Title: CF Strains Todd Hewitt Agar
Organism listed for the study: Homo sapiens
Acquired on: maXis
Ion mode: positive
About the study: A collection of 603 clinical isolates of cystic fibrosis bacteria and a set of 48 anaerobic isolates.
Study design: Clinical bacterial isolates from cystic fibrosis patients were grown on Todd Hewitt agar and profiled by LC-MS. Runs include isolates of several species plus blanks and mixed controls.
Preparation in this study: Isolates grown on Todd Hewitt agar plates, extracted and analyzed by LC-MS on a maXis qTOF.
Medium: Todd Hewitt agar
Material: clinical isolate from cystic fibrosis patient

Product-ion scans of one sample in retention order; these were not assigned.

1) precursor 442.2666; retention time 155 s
[peak(86.098, 16)  peak(87.085, 5)  peak(115.088, 5)  peak(118.089, 4)  peak(129.071, 6)  peak(133.060, 18)  peak(139.084, 4)  peak(140.070, 17)  peak(147.080, 7)  peak(157.094, 4)  peak(168.068, 5)  peak(169.133, 9)  peak(172.075, 4)  peak(172.116, 4)  peak(173.050, 5)  peak(173.130, 6)  peak(184.108, 5)  peak(185.090, 14)  peak(185.165, 25)  peak(186.169, 4)  peak(195.114, 4)  peak(197.191, 5)  peak(210.034, 4)  peak(212.101, 9)  peak(213.086, 50)  peak(215.139, 34)  peak(216.110, 4)  peak(227.100, 8)  peak(230.113, 100)  peak(231.117, 13)  peak(234.105, 4)  peak(244.129, 18)  peak(274.142, 4)  peak(288.136, 4)  peak(296.117, 4)  peak(426.231, 6)]

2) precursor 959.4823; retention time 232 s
[peak(167.214, 9)  peak(170.848, 9)  peak(183.076, 8)  peak(212.091, 11)  peak(215.141, 10)  peak(225.127, 11)  peak(245.127, 13)  peak(285.872, 8)  peak(286.177, 21)  peak(302.150, 8)  peak(326.205, 12)  peak(422.244, 16)  peak(428.224, 10)  peak(435.222, 12)  peak(463.216, 13)  peak(470.210, 8)  peak(489.223, 11)  peak(497.269, 100)  peak(497.315, 9)  peak(497.346, 12)  peak(498.278, 22)  peak(499.284, 9)  peak(560.277, 8)  peak(586.301, 11)  peak(620.287, 14)  peak(640.807, 9)  peak(653.348, 10)  peak(674.317, 19)  peak(805.331, 9)  peak(822.178, 9)  peak(853.293, 9)  peak(884.459, 10)  peak(907.781, 9)  peak(942.463, 9)  peak(952.258, 10)  peak(959.485, 68)]

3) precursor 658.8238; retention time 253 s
[peak(102.058, 23)  peak(116.070, 46)  peak(120.080, 15)  peak(147.074, 19)  peak(173.128, 21)  peak(199.102, 15)  peak(200.149, 24)  peak(211.140, 19)  peak(212.144, 13)  peak(227.100, 46)  peak(229.155, 32)  peak(244.130, 15)  peak(245.116, 32)  peak(263.141, 24)  peak(264.145, 14)  peak(277.180, 13)  peak(285.119, 15)  peak(312.134, 15)  peak(317.141, 35)  peak(340.130, 20)  peak(341.177, 25)  peak(344.177, 15)  peak(360.193, 100)  peak(361.195, 24)  peak(376.086, 13)  peak(429.227, 13)  peak(459.214, 16)  peak(459.247, 20)  peak(460.249, 14)  peak(472.250, 15)  peak(477.679, 13)  peak(489.223, 14)  peak(537.235, 13)  peak(553.357, 13)  peak(585.337, 19)  peak(655.859, 14)]

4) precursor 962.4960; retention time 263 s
[peak(146.178, 20)  peak(187.109, 15)  peak(213.124, 23)  peak(231.116, 17)  peak(245.128, 35)  peak(247.141, 15)  peak(260.086, 16)  peak(268.164, 22)  peak(274.091, 20)  peak(322.176, 19)  peak(326.170, 23)  peak(329.033, 17)  peak(361.198, 19)  peak(383.232, 17)  peak(471.218, 16)  peak(473.246, 20)  peak(548.270, 87)  peak(549.273, 28)  peak(550.277, 18)  peak(570.286, 35)  peak(571.311, 19)  peak(695.332, 20)  peak(700.784, 15)  peak(712.467, 15)  peak(740.395, 34)  peak(741.397, 28)  peak(792.389, 86)  peak(793.394, 88)  peak(794.381, 16)  peak(795.407, 17)  peak(863.454, 18)  peak(887.473, 19)  peak(888.452, 27)  peak(911.444, 18)  peak(960.497, 15)  peak(962.496, 100)]

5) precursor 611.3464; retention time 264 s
[peak(136.087, 4)  peak(148.059, 5)  peak(169.135, 6)  peak(201.122, 6)  peak(212.109, 5)  peak(229.158, 5)  peak(242.148, 4)  peak(245.112, 100)  peak(246.117, 12)  peak(247.117, 4)  peak(253.185, 4)  peak(295.700, 6)  peak(296.196, 10)  peak(297.198, 5)  peak(302.141, 4)  peak(342.186, 7)  peak(355.164, 9)  peak(356.157, 4)  peak(367.275, 6)  peak(373.167, 5)  peak(383.226, 6)  peak(395.262, 14)  peak(396.270, 4)  peak(431.196, 4)  peak(455.264, 10)  peak(456.273, 4)  peak(492.324, 7)  peak(493.312, 5)  peak(494.204, 4)  peak(510.291, 4)  peak(531.292, 5)  peak(583.318, 25)  peak(584.328, 6)]

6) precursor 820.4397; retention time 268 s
[peak(72.881, 16)  peak(122.073, 14)  peak(189.097, 16)  peak(199.072, 14)  peak(204.090, 15)  peak(216.139, 13)  peak(217.131, 14)  peak(221.104, 15)  peak(228.132, 12)  peak(229.152, 35)  peak(230.115, 14)  peak(244.128, 100)  peak(246.114, 19)  peak(247.127, 21)  peak(248.116, 13)  peak(301.122, 14)  peak(360.190, 40)  peak(361.194, 16)  peak(381.748, 15)  peak(463.255, 17)  peak(491.209, 12)  peak(504.261, 12)  peak(515.320, 12)  peak(523.271, 12)  peak(604.335, 14)  peak(620.471, 13)  peak(642.379, 13)  peak(661.341, 13)  peak(675.309, 18)  peak(702.376, 12)  peak(709.412, 13)  peak(717.407, 13)  peak(759.803, 12)  peak(809.382, 14)  peak(817.447, 13)  peak(818.417, 17)]

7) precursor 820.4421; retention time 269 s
[peak(148.081, 13)  peak(215.135, 11)  peak(230.116, 11)  peak(244.129, 51)  peak(245.129, 20)  peak(274.094, 25)  peak(297.212, 12)  peak(325.742, 11)  peak(341.180, 12)  peak(360.192, 100)  peak(361.190, 27)  peak(447.259, 11)  peak(453.342, 11)  peak(455.179, 10)  peak(498.075, 13)  peak(523.252, 10)  peak(556.782, 11)  peak(558.317, 11)  peak(567.206, 11)  peak(571.299, 11)  peak(582.304, 12)  peak(582.846, 13)  peak(603.392, 12)  peak(638.324, 11)  peak(641.855, 11)  peak(707.378, 19)  peak(708.394, 12)  peak(717.428, 10)  peak(722.394, 11)  peak(723.356, 15)  peak(735.878, 11)  peak(751.333, 13)  peak(773.440, 15)  peak(775.311, 11)  peak(787.302, 10)  peak(818.438, 11)]

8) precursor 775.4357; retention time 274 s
[peak(202.120, 16)  peak(212.107, 11)  peak(228.104, 13)  peak(246.121, 14)  peak(247.134, 11)  peak(343.192, 16)  peak(344.183, 100)  peak(345.181, 28)  peak(360.193, 21)  peak(361.186, 18)  peak(387.675, 12)  peak(396.266, 18)  peak(397.245, 21)  peak(410.239, 11)  peak(426.235, 10)  peak(442.742, 10)  peak(456.275, 11)  peak(473.244, 10)  peak(474.282, 18)  peak(475.289, 11)  peak(525.295, 11)  peak(526.308, 13)  peak(528.782, 12)  peak(532.290, 10)  peak(540.337, 11)  peak(583.320, 19)  peak(584.326, 12)  peak(596.378, 11)  peak(606.360, 25)  peak(607.363, 14)  peak(608.344, 14)  peak(624.372, 79)  peak(625.376, 30)  peak(746.909, 10)  peak(771.482, 17)  peak(772.506, 10)]

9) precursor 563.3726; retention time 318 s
[peak(120.087, 16)  peak(131.003, 12)  peak(142.933, 11)  peak(166.998, 10)  peak(167.095, 12)  peak(175.026, 13)  peak(221.925, 11)  peak(223.085, 14)  peak(224.929, 10)  peak(233.109, 14)  peak(235.150, 12)  peak(237.074, 12)  peak(241.101, 15)  peak(251.140, 20)  peak(251.981, 11)  peak(324.888, 12)  peak(324.999, 10)  peak(325.720, 13)  peak(327.106, 11)  peak(329.047, 11)  peak(358.034, 14)  peak(364.841, 11)  peak(377.012, 11)  peak(381.934, 14)  peak(390.136, 10)  peak(393.086, 20)  peak(410.970, 12)  peak(420.968, 13)  peak(424.934, 12)  peak(450.948, 12)  peak(474.166, 11)  peak(488.238, 13)  peak(505.104, 12)  peak(558.611, 13)  peak(561.490, 14)  peak(563.370, 100)]

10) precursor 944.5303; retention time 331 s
[peak(140.993, 13)  peak(141.017, 21)  peak(145.048, 12)  peak(147.073, 11)  peak(160.039, 13)  peak(163.062, 28)  peak(165.123, 15)  peak(177.165, 18)  peak(189.164, 12)  peak(191.188, 12)  peak(199.979, 13)  peak(203.191, 15)  peak(222.193, 12)  peak(227.175, 14)  peak(233.189, 21)  peak(241.191, 12)  peak(245.204, 14)  peak(247.201, 12)  peak(269.060, 13)  peak(292.121, 17)  peak(299.248, 12)  peak(323.100, 25)  peak(339.085, 12)  peak(383.332, 23)  peak(421.341, 13)  peak(423.362, 61)  peak(424.368, 32)  peak(441.371, 100)  peak(442.376, 19)  peak(443.382, 20)  peak(510.953, 12)  peak(564.365, 12)  peak(636.393, 12)  peak(689.371, 12)  peak(724.319, 12)  peak(790.200, 14)]

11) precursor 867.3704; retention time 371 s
[peak(311.257, 4)  peak(453.167, 100)  peak(454.169, 31)  peak(455.168, 16)  peak(457.163, 4)]

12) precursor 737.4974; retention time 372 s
[peak(131.003, 12)  peak(132.102, 10)  peak(139.036, 13)  peak(151.005, 14)  peak(157.032, 10)  peak(175.028, 13)  peak(175.135, 12)  peak(177.170, 11)  peak(234.142, 11)  peak(261.123, 18)  peak(290.095, 9)  peak(349.242, 10)  peak(365.221, 9)  peak(367.237, 9)  peak(398.739, 11)  peak(402.208, 8)  peak(428.058, 9)  peak(437.199, 24)  peak(438.189, 10)  peak(439.147, 9)  peak(453.163, 9)  peak(454.044, 11)  peak(454.188, 10)  peak(501.536, 8)  peak(512.111, 9)  peak(518.659, 9)  peak(526.498, 11)  peak(566.542, 8)  peak(568.873, 9)  peak(575.983, 9)  peak(582.931, 8)  peak(593.219, 10)  peak(597.351, 9)  peak(600.095, 9)  peak(611.067, 14)  peak(737.497, 100)]
